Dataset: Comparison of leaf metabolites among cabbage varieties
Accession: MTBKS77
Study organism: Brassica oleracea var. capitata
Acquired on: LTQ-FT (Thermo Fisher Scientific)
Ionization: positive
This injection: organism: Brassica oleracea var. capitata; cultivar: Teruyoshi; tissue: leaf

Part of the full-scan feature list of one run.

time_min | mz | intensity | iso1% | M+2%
31.57 | 541.281 | 3.1e4 | - | -
31.57 | 811.902 | 1.8e4 | - | -
31.57 | 315.092 | 1.1e4 | - | -
31.60 | 309.997 | 1.4e4 | - | -
31.60 | 812.418 | 1.2e4 | - | -
31.60 | 843.453 | 1.1e4 | - | -
31.60 | 693.448 | 9.4e3 | - | -
31.60 | 235.173 | 9.1e3 | - | -
31.64 | 380.036 | 1.4e4 | - | -
31.64 | 1146.753 | 1.1e4 | 98 | -
31.75 | 540.956 | 6.8e3 | - | -
31.78 | 810.954 | 9.1e3 | - | -
31.82 | 470.356 | 2.7e4 | - | -
31.82 | 379.029 | 1.3e4 | - | -
31.82 | 223.516 | 7.5e3 | - | -
31.85 | 381.035 | 3.1e4 | - | -
31.85 | 540.603 | 8.9e3 | - | -
31.89 | 249.206 | 1.6e4 | - | -
31.89 | 1118.793 | 8.1e3 | - | -
31.92 | 1495.788 | 1.9e4 | - | -
31.96 | 308.000 | 1.9e4 | - | -
31.96 | 541.616 | 1.1e4 | - | -
31.96 | 727.331 | 5.7e3 | - | -
31.99 | 142.097 | 1.2e4 | - | -
31.99 | 1123.718 | 9.1e3 | - | -
32.10 | 381.035 | 3.0e4 | - | -
32.10 | 495.114 | 2.0e4 | - | -
32.10 | 612.289 | 1.3e4 | - | -
32.10 | 1102.622 | 1.1e4 | - | -
32.10 | 391.283 | 7.3e3 | - | -
32.13 | 540.927 | 9.2e3 | - | -
32.17 | 380.039 | 1.5e4 | - | -
32.17 | 199.029 | 9.4e3 | - | -
32.20 | 249.206 | 1.3e4 | - | -
32.20 | 1133.738 | 1.3e4 | - | -
32.20 | 1126.686 | 1.2e4 | - | -
32.20 | 379.043 | 7.4e3 | - | -
32.28 | 1124.600 | 1.3e4 | - | -
32.28 | 241.074 | 1.0e4 | - | -
32.28 | 609.317 | 6.3e3 | - | -
32.31 | 309.997 | 1.5e4 | - | -
32.31 | 308.000 | 1.4e4 | - | -
32.39 | 343.293 | 1.1e4 | - | -
32.39 | 727.329 | 8.0e3 | - | -
32.42 | 811.438 | 9.1e3 | - | -
32.42 | 143.118 | 8.4e3 | - | -
32.45 | 381.035 | 2.9e4 | - | -
32.45 | 382.029 | 2.6e4 | - | -
32.45 | 551.852 | 1.9e4 | - | -
32.45 | 540.604 | 1.7e4 | - | -
32.45 | 1101.763 | 9.6e3 | - | -
32.49 | 1123.717 | 7.1e3 | - | -
32.52 | 224.185 | 1.8e4 | - | -
32.52 | 540.593 | 1.2e4 | - | -
32.56 | 1119.764 | 1.0e4 | - | -
32.56 | 640.285 | 8.3e3 | - | -
32.59 | 382.029 | 2.8e4 | - | -
32.59 | 693.448 | 9.5e3 | - | -
32.63 | 726.345 | 1.3e4 | - | -
32.63 | 1104.705 | 1.2e4 | - | -
32.63 | 142.097 | 9.1e3 | - | -
32.63 | 611.215 | 7.3e3 | - | -
32.70 | 610.273 | 1.9e4 | - | -
32.70 | 495.113 | 1.8e4 | - | -
32.74 | 425.266 | 1.7e4 | - | -
32.77 | 541.281 | 2.4e4 | - | -
32.77 | 308.000 | 1.9e4 | - | -
32.77 | 726.376 | 1.2e4 | - | -
32.77 | 1102.622 | 9.6e3 | - | -
32.81 | 612.207 | 2.7e4 | - | -
32.81 | 810.436 | 1.9e4 | - | -
32.81 | 728.366 | 8.3e3 | - | -
32.84 | 309.997 | 1.5e4 | - | -
32.88 | 810.954 | 1.1e4 | - | -
32.91 | 224.185 | 1.6e4 | - | -
32.95 | 324.207 | 6.8e3 | - | -
32.95 | 239.211 | 5.1e3 | - | -
32.98 | 381.035 | 3.1e4 | - | -
33.02 | 378.017 | 8.9e3 | - | -
33.02 | 1147.757 | 8.7e3 | - | -
33.02 | 1118.795 | 7.0e3 | - | -
33.09 | 224.185 | 2.1e4 | - | -
33.09 | 266.235 | 7.7e3 | - | -
33.12 | 382.038 | 5.7e3 | - | -
33.16 | 1141.655 | 1.1e4 | - | -
33.16 | 811.878 | 8.5e3 | - | -
33.16 | 469.360 | 7.2e3 | - | -
33.19 | 611.263 | 7.3e3 | - | -
33.23 | 381.035 | 2.9e4 | - | -
33.26 | 609.234 | 5.9e3 | - | -
33.30 | 1118.645 | 2.4e4 | - | -
33.30 | 493.116 | 2.0e4 | - | -
33.30 | 843.453 | 1.5e4 | - | -
33.30 | 1118.763 | 1.1e4 | - | -
33.40 | 382.029 | 2.1e4 | - | -
33.40 | 308.000 | 1.6e4 | - | -
33.40 | 469.339 | 1.2e4 | - | -
33.47 | 610.211 | 1.8e4 | - | -
33.47 | 381.027 | 1.1e4 | - | -
33.47 | 1123.719 | 1.0e4 | - | -
33.47 | 142.097 | 9.3e3 | - | -
33.47 | 1101.736 | 8.9e3 | - | -
33.47 | 360.150 | 8.7e3 | - | -
33.50 | 316.284 | 3.3e4 | - | -
33.50 | 1121.730 | 1.6e4 | - | -
33.54 | 610.295 | 1.5e4 | - | -
33.54 | 608.268 | 1.4e4 | - | -
33.54 | 728.365 | 1.0e4 | - | -
33.57 | 249.206 | 2.2e4 | - | -
33.57 | 812.419 | 1.2e4 | - | -
33.64 | 381.035 | 2.6e4 | - | -
33.64 | 224.185 | 1.7e4 | - | -
33.64 | 493.117 | 1.6e4 | - | -
33.64 | 811.878 | 8.9e3 | - | -
33.67 | 382.029 | 2.7e4 | - | -
33.67 | 1119.649 | 1.6e4 | - | -
33.67 | 810.453 | 9.3e3 | - | -
33.78 | 315.093 | 1.9e4 | - | -
33.78 | 1101.765 | 7.5e3 | - | -
33.84 | 1118.794 | 5.8e3 | - | -
33.88 | 381.035 | 3.3e4 | - | -
33.88 | 249.206 | 1.7e4 | - | -
33.91 | 309.997 | 1.4e4 | - | -
33.91 | 726.376 | 7.3e3 | - | -
33.94 | 1119.766 | 1.2e4 | - | -
33.94 | 1126.685 | 8.7e3 | - | -
33.98 | 495.114 | 2.2e4 | - | -
33.98 | 382.029 | 2.0e4 | - | -
33.98 | 1123.718 | 1.1e4 | 53 | -
33.98 | 379.043 | 1.0e4 | - | -
33.98 | 1119.797 | 8.5e3 | - | -
34.01 | 1495.785 | 1.6e4 | - | -
34.01 | 810.954 | 7.6e3 | - | -
34.01 | 378.016 | 6.7e3 | - | -
34.05 | 249.206 | 1.7e4 | - | -
34.08 | 540.603 | 9.1e3 | - | -
34.12 | 198.185 | 1.2e4 | - | -
34.12 | 1120.651 | 9.1e3 | - | -
34.15 | 378.048 | 6.5e3 | - | -
34.18 | 309.997 | 1.3e4 | - | -
34.18 | 469.363 | 8.6e3 | - | -
34.22 | 223.524 | 1.0e4 | - | -
34.25 | 142.097 | 1.0e4 | - | -
34.28 | 235.186 | 5.9e3 | - | -
34.32 | 610.273 | 2.1e4 | - | -
34.32 | 376.021 | 7.0e3 | - | -
34.35 | 381.035 | 3.1e4 | - | -
34.35 | 726.345 | 1.4e4 | - | -
34.35 | 834.406 | 1.1e4 | - | -
34.35 | 1124.723 | 7.0e3 | - | -
34.39 | 541.280 | 2.6e4 | - | -
34.42 | 315.092 | 1.1e4 | - | -
34.49 | 382.029 | 2.8e4 | - | -
34.49 | 241.074 | 1.3e4 | - | -
34.52 | 811.402 | 2.7e4 | - | -
34.52 | 380.022 | 2.5e4 | - | -
34.52 | 377.046 | 9.4e3 | - | -
34.52 | 223.521 | 9.2e3 | - | -
34.52 | 540.622 | 8.6e3 | - | -
34.52 | 726.376 | 8.4e3 | - | -
34.56 | 469.347 | 8.9e3 | - | -
34.59 | 249.206 | 2.1e4 | - | -
34.59 | 308.000 | 2.0e4 | - | -
34.59 | 235.165 | 6.4e3 | - | -
34.62 | 381.035 | 3.6e4 | - | -
34.62 | 1101.735 | 1.3e4 | - | -
34.62 | 1124.753 | 8.3e3 | - | -
34.66 | 318.300 | 2.3e4 | - | -
34.66 | 551.853 | 1.8e4 | - | -
34.66 | 381.025 | 5.8e3 | - | -
34.69 | 469.339 | 7.9e3 | - | -
34.69 | 1119.765 | 7.8e3 | - | -
34.72 | 540.604 | 1.5e4 | - | -
34.72 | 267.236 | 8.8e3 | - | -
34.76 | 382.029 | 2.6e4 | - | -
34.76 | 308.000 | 1.9e4 | - | -
34.76 | 315.093 | 1.6e4 | - | -
34.83 | 1102.620 | 1.5e4 | - | -
34.83 | 224.185 | 1.4e4 | - | -
34.83 | 223.525 | 1.0e4 | - | -
34.86 | 380.028 | 3.9e4 | - | -
34.89 | 228.196 | 3.1e4 | - | -
34.89 | 495.113 | 1.4e4 | - | -
34.93 | 382.029 | 2.5e4 | - | -
34.93 | 315.093 | 1.7e4 | - | -
34.93 | 811.440 | 7.0e3 | - | -
34.99 | 228.196 | 2.4e4 | - | -
34.99 | 1124.723 | 1.1e4 | - | -
34.99 | 810.954 | 9.1e3 | - | -
35.03 | 1101.765 | 8.7e3 | - | -
35.03 | 1119.764 | 5.6e3 | - | -
35.09 | 811.877 | 9.8e3 | - | -
35.13 | 610.273 | 2.3e4 | - | -
35.13 | 540.604 | 1.2e4 | - | -
35.13 | 540.956 | 1.0e4 | - | -
35.16 | 381.035 | 3.2e4 | - | -
35.16 | 382.029 | 2.1e4 | - | -
35.16 | 308.000 | 1.9e4 | - | -
35.20 | 241.074 | 1.4e4 | - | -
35.23 | 1118.792 | 7.3e3 | - | -
